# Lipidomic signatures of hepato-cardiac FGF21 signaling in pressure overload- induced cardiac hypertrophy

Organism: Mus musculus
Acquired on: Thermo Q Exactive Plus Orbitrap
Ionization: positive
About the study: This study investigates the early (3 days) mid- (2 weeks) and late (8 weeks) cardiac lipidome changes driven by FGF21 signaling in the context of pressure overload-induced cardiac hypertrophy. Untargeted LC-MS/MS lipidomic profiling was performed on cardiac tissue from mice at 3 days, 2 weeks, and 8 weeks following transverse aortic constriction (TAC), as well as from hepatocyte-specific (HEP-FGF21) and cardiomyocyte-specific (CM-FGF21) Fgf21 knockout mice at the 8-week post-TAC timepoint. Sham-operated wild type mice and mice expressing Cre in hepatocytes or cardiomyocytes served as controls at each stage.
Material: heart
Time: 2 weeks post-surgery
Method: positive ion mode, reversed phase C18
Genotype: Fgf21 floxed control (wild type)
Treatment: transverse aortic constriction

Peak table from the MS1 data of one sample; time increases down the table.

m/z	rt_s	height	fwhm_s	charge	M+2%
790.5587	300	3.3e5	8	1	-
448.4352	300	2.5e5	6	-	-
806.5125	300	2.2e5	7	1	-
773.5337	300	2.1e5	7	1	-
774.5082	300	1.8e5	7	1	-
818.5893	300	7.6e4	8	-	-
712.4901	300	7.0e4	8	-	-
705.5538	302	7.7e5	6	1	8
339.2885	302	5.9e5	8	1	-
337.2728	302	5.3e5	8	1	-
912.6215	302	3.4e5	8	1	18
795.5137	302	1.2e5	7	-	-
862.5870	302	9.0e4	9	-	-
892.5256	302	8.4e4	7	-	-
662.5109	302	7.3e4	9	-	-
762.5071	303	1.7e6	8	1	13
870.5992	303	6.0e5	8	1	20
808.5118	303	2.8e5	13	1	-
712.5267	303	2.4e5	11	1	-
195.1223	303	1.7e5	11	-	-
718.4800	303	1.3e5	14	1	-
812.5218	304	7.4e5	6	1	13
784.4883	304	1.4e5	6	1	-
719.5692	304	1.1e5	5	1	-
911.5125	304	8.8e4	13	1	-
815.5769	305	5.9e5	12	1	-
839.5361	305	9.0e4	10	-	-
706.4798	305	8.4e4	6	-	-
826.5346	306	1.5e6	12	1	9
842.5087	307	1.5e5	13	1	-
808.5270	307	7.6e4	4	-	-
814.5735	307	1.1e6	12	-	-
195.1223	307	1.6e5	4	-	-
748.4904	307	1.6e5	6	1	-
498.4145	307	1.5e5	6	-	-
376.2689	307	7.7e4	204	-	-
937.6626	307	7.0e4	10	1	-
862.6060	309	9.2e5	12	1	-
881.5144	309	6.2e5	6	1	15
788.5234	309	2.6e5	7	1	-
